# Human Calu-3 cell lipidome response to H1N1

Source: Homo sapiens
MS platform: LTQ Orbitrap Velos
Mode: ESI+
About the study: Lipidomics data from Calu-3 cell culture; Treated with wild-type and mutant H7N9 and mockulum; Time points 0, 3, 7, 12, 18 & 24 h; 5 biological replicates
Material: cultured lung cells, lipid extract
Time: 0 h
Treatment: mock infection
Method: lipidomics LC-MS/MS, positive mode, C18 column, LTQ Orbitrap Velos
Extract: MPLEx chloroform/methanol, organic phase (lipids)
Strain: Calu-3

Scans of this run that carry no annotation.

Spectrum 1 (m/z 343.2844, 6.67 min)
325.075=100.0
243.064=80.4
231.068=48.7
240.283=33.1
221.060=28.1
105.098=21.5
223.172=21.5
301.185=18.3
326.141=17.9
225.141=17.6
315.157=16.1
297.230=15.0
287.112=11.7
302.883=10.4
121.108=10.2
301.965=9.6
283.163=8.9
119.087=8.3
307.237=7.7
299.114=7.3
199.127=6.6
320.120=6.4

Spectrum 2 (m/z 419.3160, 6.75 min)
275.067=100.0
127.061=47.8
293.164=44.3
401.124=25.0
402.112=19.4
149.047=14.3
378.757=6.2
358.927=4.3
384.303=4.2
375.685=3.5
389.055=2.8
377.802=2.8
403.166=2.5
361.220=2.3
297.179=2.3
383.378=2.2
343.186=2.1
391.003=2.1
374.659=2.1

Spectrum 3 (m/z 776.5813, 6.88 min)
591.681=100.0
758.609=24.5
760.872=10.0
678.727=9.8
512.379=8.8
460.202=8.4
184.040=7.9
412.919=7.0
689.182=6.9
367.251=6.1
563.259=6.0
690.661=5.6
716.519=5.3
663.649=5.0
773.303=4.1
718.150=3.5
746.267=3.2
642.850=2.8
637.142=2.6
617.647=2.6
744.324=2.3
337.253=2.1

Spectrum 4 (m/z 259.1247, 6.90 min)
227.212=100.0
241.151=96.1
217.953=50.7
242.276=43.5
203.166=33.2
217.000=30.8
199.041=26.4
201.129=25.4
231.172=23.6
215.896=21.2
147.037=12.8
215.003=11.6
226.228=10.3
135.140=10.2
250.154=8.2
253.038=6.7
173.107=6.1
157.161=5.9
197.138=5.1
152.182=5.0
208.993=4.5
166.104=4.5

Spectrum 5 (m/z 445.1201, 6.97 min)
429.088=100.0
427.177=11.0
341.182=6.0
428.397=4.7
325.215=3.1
400.963=2.3
385.457=2.0

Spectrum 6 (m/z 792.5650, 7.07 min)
607.585=100.0
694.607=81.4
774.789=35.1
605.735=26.1
705.612=18.7
775.715=18.0
606.622=17.6
184.067=14.8
756.406=10.1
592.374=9.6
719.189=8.7
765.932=8.3
518.109=8.2
748.492=8.0
687.590=7.3
789.492=6.7
747.459=6.7
573.520=6.3
392.050=6.2
732.775=6.1
753.273=5.9
725.775=5.5

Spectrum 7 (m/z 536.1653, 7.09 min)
299.061=100.0
281.051=83.0
149.045=73.7
344.976=35.3
167.055=15.1
221.084=13.9
415.037=12.1
359.028=11.8
326.965=9.2
225.042=9.1
341.019=8.9
223.063=8.4
239.094=5.8
147.065=4.0

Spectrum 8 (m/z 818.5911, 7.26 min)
633.602=100.0
783.463=44.8
800.624=29.5
731.500=12.5
720.658=11.5
729.406=9.3
739.964=6.8
791.289=5.7
596.195=5.6
782.690=5.4
708.754=4.8
805.497=4.7
737.063=4.6
536.299=4.5
534.399=4.1
759.743=3.9
790.058=3.9
615.556=3.7
801.755=3.7
495.945=3.3
634.881=3.2
386.329=3.1

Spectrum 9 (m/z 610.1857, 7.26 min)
355.070=100.0
285.009=37.7
221.084=33.3
299.061=18.5
149.045=17.8
281.051=13.8
239.095=13.5
400.983=11.5
415.036=10.3
418.996=7.5
344.976=6.1
266.999=5.8
167.055=4.5
225.045=3.1
489.058=2.1

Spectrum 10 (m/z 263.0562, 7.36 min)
245.160=100.0
218.835=19.8
235.127=15.9
246.140=14.5
104.970=13.0
203.039=11.1
227.133=10.9
221.074=8.7
149.134=8.5
151.068=7.3
231.127=6.2
221.934=5.6
165.136=5.3
204.029=5.1
183.169=5.1
145.165=5.0
205.020=4.6
189.227=4.1
217.184=3.9
177.197=3.6
236.905=3.6
143.060=3.3

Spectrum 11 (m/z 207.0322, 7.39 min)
189.157=100.0
129.096=54.2
204.086=17.6
161.198=14.2
165.081=11.6
149.103=10.4
192.982=7.6
133.018=7.4
147.899=7.3
151.073=7.1
179.112=7.0
91.070=6.6
137.123=6.4
147.077=6.1
190.016=6.1
203.193=6.0
201.019=5.8
163.106=5.6
171.209=5.5
162.089=5.3
166.031=4.1
175.107=3.3

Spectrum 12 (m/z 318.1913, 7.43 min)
199.096=100.0
300.212=69.0
301.102=47.3
209.038=9.1
258.893=7.0
258.003=5.9
260.005=4.5
290.198=4.0
241.902=3.4
164.097=3.0
273.952=2.5
203.064=2.4
255.115=2.3
234.216=2.3
260.942=2.2
248.079=2.0

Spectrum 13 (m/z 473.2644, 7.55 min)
455.012=100.0
413.061=43.8
464.852=31.6
431.801=26.5
429.149=19.5
414.478=14.0
441.380=12.5
427.514=11.1
437.295=9.9
385.286=9.3
295.018=8.1
369.260=7.7
360.651=7.3
174.009=7.3
395.226=7.2
463.930=7.0
398.079=6.2
396.869=6.1
415.215=6.1
453.235=6.0
399.245=6.0
400.258=5.9

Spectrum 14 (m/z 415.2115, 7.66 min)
119.021=100.0
295.066=36.6
279.058=34.2
397.128=17.7
293.141=15.3
159.002=7.4
277.030=7.2
355.020=7.2
247.043=7.1
354.056=6.1
406.422=5.7
383.228=5.7
126.987=5.5
398.155=5.3
132.996=4.4
145.100=4.2
151.036=3.4
379.250=3.3
341.056=2.9
90.971=2.1
117.126=2.1
359.109=2.1

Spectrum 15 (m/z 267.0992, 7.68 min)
224.978=100.0
98.984=13.3
249.184=3.6
207.081=3.2
169.086=2.9
109.101=2.7
227.925=2.6
211.075=2.5

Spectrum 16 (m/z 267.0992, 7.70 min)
249.138=100.0
211.079=32.7
231.189=15.2
169.006=8.9
123.036=8.4
207.080=7.2
239.230=7.1
221.235=6.0
250.147=5.1
193.080=4.9
161.204=4.5
267.103=4.4
141.123=3.9
225.173=3.5
180.961=3.3
137.111=3.2
151.140=3.0
155.068=2.7
209.150=2.7
222.805=2.6
133.080=2.0

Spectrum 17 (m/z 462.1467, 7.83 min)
445.103=100.0
444.304=25.6
420.858=6.7
403.377=6.7
453.885=5.7
417.434=5.4
401.826=4.5
347.265=3.0
413.746=2.7
304.074=2.0

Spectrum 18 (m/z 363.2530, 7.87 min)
247.047=100.0
345.077=29.9
265.154=25.3
99.090=24.7
148.982=16.5
302.888=8.0
345.969=5.8
280.977=4.6
317.252=3.8
304.879=3.6
327.292=3.3
318.962=3.0
320.969=2.8
167.015=2.2

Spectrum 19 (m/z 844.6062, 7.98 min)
659.634=100.0
826.352=24.1
757.443=8.8
746.627=7.4
827.330=4.0
560.343=3.9
714.493=3.6
810.731=3.1
369.316=3.0
603.517=2.8
641.834=2.8
341.296=2.7
411.391=2.6
371.163=2.4
754.483=2.4
562.300=2.4
677.781=2.3
487.782=2.2
471.349=2.0
842.873=2.0

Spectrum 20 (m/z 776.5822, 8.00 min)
591.654=100.0
634.733=15.4
426.712=9.9
759.551=9.8
714.093=9.5
625.321=9.2
184.208=7.8
758.885=7.2
749.395=7.1
577.617=6.9
655.356=6.5
678.392=6.2
618.228=5.1
769.427=4.7
771.545=4.6
716.582=4.1
514.389=4.0
770.500=3.7
704.692=3.5
680.318=3.5
535.692=3.4
733.795=3.3

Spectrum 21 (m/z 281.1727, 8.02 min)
263.131=100.0
245.243=18.1
222.921=12.0
105.003=8.0
235.143=8.0
237.819=5.7
207.115=4.8
193.225=4.7
135.136=4.2
221.278=4.2
239.886=4.2
264.143=4.1
236.897=4.0
253.150=3.8
197.118=3.6
160.989=3.5
225.168=2.7
175.122=2.6
156.952=2.5
239.047=2.4
209.260=2.3
205.197=2.2

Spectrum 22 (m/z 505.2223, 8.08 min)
487.532=100.0
488.330=46.1
444.899=39.1
460.927=36.8
496.586=31.6
486.698=30.1
461.707=17.8
445.979=17.2
449.125=15.3
463.927=15.3
430.961=11.6
443.192=11.2
469.300=10.1
417.142=8.5
283.111=8.2
497.455=7.8
489.123=7.4
475.017=7.2
385.164=6.5
442.341=6.4
447.037=6.3
429.145=6.1

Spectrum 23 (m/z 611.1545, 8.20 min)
611.156=100.0
423.000=88.8
555.094=87.1
356.070=22.2
355.070=16.6
147.117=10.4
499.032=10.4
285.009=7.2
149.045=5.9
239.046=5.5
221.084=5.3
163.015=5.0
286.009=4.7
295.109=4.6
392.989=4.5
239.095=4.2
281.051=4.0
260.992=3.8
525.083=3.3
222.085=3.3
300.063=2.9
299.061=2.5

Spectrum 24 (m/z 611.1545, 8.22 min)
555.090=100.0
356.057=28.9
355.023=20.3
555.857=3.7
592.991=2.7
594.066=2.6
499.058=2.5
423.064=2.5
281.092=2.3
282.138=2.1

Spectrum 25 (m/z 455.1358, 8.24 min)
455.138=100.0
437.276=33.1
413.840=11.8
409.448=11.3
410.978=7.7
436.165=7.0
433.279=6.8
394.942=6.5
283.154=6.1
396.220=6.0
317.231=4.9
412.288=4.7
369.936=4.4
293.117=4.0
397.402=4.0
445.734=3.9
309.203=3.6
121.065=3.5
343.021=3.4
427.430=3.2
419.318=2.8
161.072=2.5

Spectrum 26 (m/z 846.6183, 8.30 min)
661.679=100.0
564.313=77.5
828.591=38.1
562.353=35.4
605.571=31.3
803.622=17.0
748.573=15.2
679.443=13.8
799.314=12.3
784.625=9.5
812.788=8.7
829.596=8.1
759.501=7.9
833.476=6.5
770.921=6.4
783.559=6.4
561.223=5.7
805.853=5.4
816.560=5.2
825.489=5.0
818.661=5.0
793.192=5.0

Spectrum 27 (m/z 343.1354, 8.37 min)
223.046=100.0
104.988=33.1
221.068=23.1
325.152=6.5

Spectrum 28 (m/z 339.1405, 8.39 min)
321.114=100.0
217.020=79.5
104.998=43.5
219.064=35.4
311.153=13.8
279.076=9.5
322.153=8.6
261.085=8.4
293.293=6.9
265.191=6.7
303.207=4.5
296.992=3.8
297.796=3.7
296.004=3.1
232.977=2.9
247.107=2.9
191.060=2.9
209.110=2.6
282.996=2.5
220.056=2.4
316.111=2.4
262.822=2.2

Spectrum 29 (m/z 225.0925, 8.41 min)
207.197=100.0
105.008=43.7
179.148=21.3
197.126=16.2
208.220=9.8
193.044=6.3
125.168=5.2
165.034=4.8
180.901=4.6
171.086=4.4
151.184=3.3
168.821=3.0
137.179=2.8
141.126=2.6
161.117=2.6
155.128=2.4
183.047=2.3
183.951=2.2
147.093=2.2
139.129=2.1

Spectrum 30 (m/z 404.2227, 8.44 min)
387.119=100.0
386.108=97.4
344.161=26.4
359.145=16.0
283.098=15.4
362.978=15.1
346.047=11.9
362.102=10.0
326.221=8.7
341.269=8.6
368.116=7.9
369.303=7.8
330.338=7.6
236.047=7.5
360.233=7.2
340.329=7.0
297.285=6.9
348.272=6.1
349.874=6.0
277.184=5.7
309.291=5.6
249.066=5.0
